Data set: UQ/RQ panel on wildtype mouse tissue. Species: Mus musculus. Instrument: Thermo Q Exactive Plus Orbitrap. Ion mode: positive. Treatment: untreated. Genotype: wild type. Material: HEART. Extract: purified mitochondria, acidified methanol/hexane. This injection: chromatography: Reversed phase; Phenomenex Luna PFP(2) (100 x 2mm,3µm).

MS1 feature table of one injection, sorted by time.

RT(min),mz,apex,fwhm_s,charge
4.35,892.674,2.4e4,11,-
4.35,743.070,2.3e4,8,-
4.35,797.544,2.2e4,6,-
4.35,919.713,2.1e4,5,-
4.35,889.664,2.1e4,9,-
4.35,975.733,2.0e4,11,-
4.35,649.539,1.9e4,6,-
4.35,833.617,1.9e4,3,-
4.35,883.677,1.9e4,4,-
4.35,955.716,1.6e4,6,-
4.35,898.724,1.6e4,2,-
4.35,943.697,1.6e4,8,-
4.36,731.546,3.2e4,7,-
4.36,843.656,3.2e4,4,-
4.36,632.638,3.0e4,13,-
4.36,871.661,2.6e4,4,-
4.36,737.488,2.5e4,7,-
4.36,902.683,2.5e4,6,-
4.36,811.537,2.3e4,7,-
4.36,941.723,1.8e4,6,-
4.36,875.638,1.7e4,8,-
4.37,627.417,5.8e4,3,-
4.37,774.574,3.8e4,6,-
4.37,723.503,3.1e4,3,-
4.37,825.667,3.1e4,8,-
4.37,815.634,3.0e4,7,-
4.37,674.533,2.3e4,4,-
4.37,809.106,2.2e4,6,-
4.37,736.513,2.1e4,5,-
4.37,606.531,1.9e4,5,-
4.37,847.637,1.8e4,7,-
4.37,931.703,1.8e4,4,-
4.37,830.116,1.6e4,6,-
4.38,771.607,4.1e4,15,-
4.38,904.649,3.3e4,2,-
4.38,873.644,3.0e4,12,-
4.38,655.491,2.8e4,4,-
4.38,818.599,2.6e4,3,-
4.38,905.664,2.4e4,14,-
4.38,828.643,2.2e4,2,-
4.38,972.741,2.1e4,12,-
4.38,612.168,2.0e4,2,-
4.38,775.448,1.8e4,33,-
4.38,636.455,1.6e4,4,-
4.39,734.534,2.9e4,4,-
4.39,613.511,2.4e4,12,-
4.39,853.699,2.2e4,8,-
4.39,840.674,2.0e4,4,-
4.39,763.567,1.8e4,7,2
4.40,866.683,3.1e4,7,-
4.40,917.705,2.6e4,12,1
4.40,615.586,2.3e4,4,-
4.40,733.416,2.1e4,8,-
4.40,847.621,1.9e4,7,-
4.40,605.526,1.8e4,6,-
4.41,681.477,7.1e4,2,-
4.41,742.584,4.6e4,4,-
4.41,775.574,3.4e4,7,-
4.41,805.598,2.0e4,10,-
4.42,893.684,6.6e4,7,2
4.42,811.675,3.1e4,7,-
4.42,631.313,2.7e4,2,-
4.42,699.045,2.5e4,7,-
4.42,735.517,2.3e4,4,-
4.42,637.559,2.1e4,10,-
4.42,908.728,2.1e4,4,-
4.42,713.571,2.0e4,6,-
4.42,912.693,2.0e4,6,-
4.42,641.475,1.9e4,2,-
4.43,657.511,6.6e4,4,-
4.43,631.482,6.1e4,2,-
4.43,802.601,4.9e4,3,-
4.43,922.697,4.9e4,4,2
4.43,694.604,4.6e4,11,1
4.43,683.535,4.6e4,7,-
4.43,796.668,4.1e4,4,-
4.43,827.612,3.9e4,6,-
4.43,797.660,2.9e4,6,-
4.43,848.642,2.8e4,4,-
4.43,909.697,2.8e4,7,-
4.43,714.578,2.5e4,9,-
4.43,866.149,2.3e4,9,-
4.43,639.582,2.1e4,8,-
4.43,610.518,2.0e4,7,-
4.43,981.742,1.8e4,4,-
4.43,854.689,1.8e4,8,-
4.43,959.711,1.7e4,8,-
4.43,712.050,1.6e4,6,-
4.44,652.562,5.5e4,9,-
4.44,676.528,3.9e4,7,2
4.44,828.611,3.7e4,2,-
4.44,800.620,3.7e4,7,-
4.44,812.659,3.0e4,6,-
4.44,850.710,3.0e4,7,-
4.44,823.657,2.2e4,6,-
4.44,973.729,2.0e4,6,1
4.44,900.727,1.9e4,7,-
4.44,968.767,1.8e4,4,-
4.44,958.729,1.7e4,4,-
4.44,982.733,1.6e4,4,-
4.45,687.379,4.5e4,6,-
4.45,613.435,3.3e4,2,-
4.45,810.543,3.0e4,7,-
4.45,793.538,3.0e4,4,-
4.45,751.519,2.7e4,4,-
4.45,795.667,2.3e4,3,-
4.45,823.648,2.1e4,4,-
4.46,699.419,7.4e4,5,-
4.46,730.423,6.7e4,17,-
4.46,742.565,6.5e4,2,-
4.46,728.466,6.2e4,7,-
4.46,952.743,4.5e4,3,-
4.46,774.448,4.3e4,17,-
4.46,745.584,3.7e4,7,-
4.46,737.486,3.5e4,5,-
4.46,803.611,3.2e4,9,-
4.46,704.614,3.0e4,4,-
4.46,731.410,2.7e4,8,-
4.46,879.584,2.6e4,15,-
4.46,931.693,2.4e4,6,-
4.46,937.731,2.2e4,4,-
4.46,797.531,2.2e4,12,-
4.46,655.373,2.2e4,11,-
4.46,840.563,2.1e4,11,-
4.46,602.439,2.0e4,4,-
4.47,669.412,6.6e4,2,-
4.47,725.460,5.6e4,2,-
4.47,654.526,3.7e4,3,-
4.47,655.016,2.0e4,4,-
4.47,690.039,1.9e4,6,-
4.48,645.505,4.5e4,9,-
4.48,632.645,3.0e4,3,-
4.48,963.727,1.7e4,4,-
4.49,636.390,5.0e4,2,-
4.49,796.538,3.2e4,9,-
4.50,716.232,6.0e4,2,-
4.50,768.659,5.8e4,3,-
4.50,865.715,5.0e4,3,-
4.50,743.430,4.9e4,7,-
4.50,717.237,4.8e4,2,-
4.50,795.688,4.6e4,7,-
4.50,664.579,3.9e4,9,-
4.50,665.596,2.9e4,2,-
4.50,851.706,2.2e4,4,-
4.50,757.088,2.0e4,4,-
4.50,713.062,1.7e4,7,-
4.51,852.712,7.0e4,5,-
4.51,695.630,4.3e4,6,-
4.51,872.629,4.3e4,4,-
4.51,796.685,4.3e4,2,-
4.51,748.529,3.5e4,9,-
4.51,930.722,3.4e4,6,-
4.51,731.426,2.3e4,3,-
4.51,630.470,2.1e4,3,-
4.52,982.757,7.3e4,6,-
4.52,956.731,7.2e4,2,-
4.52,810.685,6.9e4,4,-
4.52,726.594,6.9e4,4,-
4.52,629.551,6.3e4,6,-
4.52,809.577,5.2e4,4,-
4.52,681.611,5.0e4,7,-
4.52,848.620,4.9e4,4,-
4.52,841.669,4.5e4,7,-
4.52,621.546,4.3e4,5,-
4.52,709.638,2.9e4,8,-
4.52,733.406,2.7e4,4,-
4.52,851.570,2.6e4,2,-
4.52,748.646,2.6e4,3,-
4.52,677.596,2.2e4,4,-
4.53,674.512,7.2e4,6,-
4.53,907.850,7.1e4,3,-
4.53,992.733,6.7e4,3,-
4.53,859.678,6.6e4,10,-
4.53,917.695,6.6e4,4,-
4.53,776.561,6.2e4,5,-
4.53,711.573,6.0e4,3,-
4.53,887.668,5.3e4,14,-
4.53,927.749,5.0e4,6,-
4.53,743.615,4.9e4,6,-
4.53,912.727,4.9e4,10,-
4.53,994.758,4.7e4,5,-
4.53,975.748,4.6e4,4,-
4.53,928.739,4.5e4,6,-
4.53,987.725,4.2e4,5,-
4.53,935.728,4.1e4,4,-
4.53,669.418,4.0e4,4,-
4.53,763.538,3.6e4,5,-
4.53,818.469,3.6e4,8,-
4.53,627.541,3.4e4,6,-
4.53,879.757,2.9e4,9,-
4.53,999.757,2.1e4,4,-
4.53,765.516,2.0e4,14,-
4.54,894.747,7.2e4,3,-
4.54,605.552,7.1e4,9,-
4.54,662.568,6.9e4,3,-
4.54,840.669,6.9e4,2,1
4.54,825.673,6.8e4,4,-
4.54,950.762,6.8e4,6,-
4.54,901.770,6.6e4,3,-
4.54,972.747,6.5e4,3,1
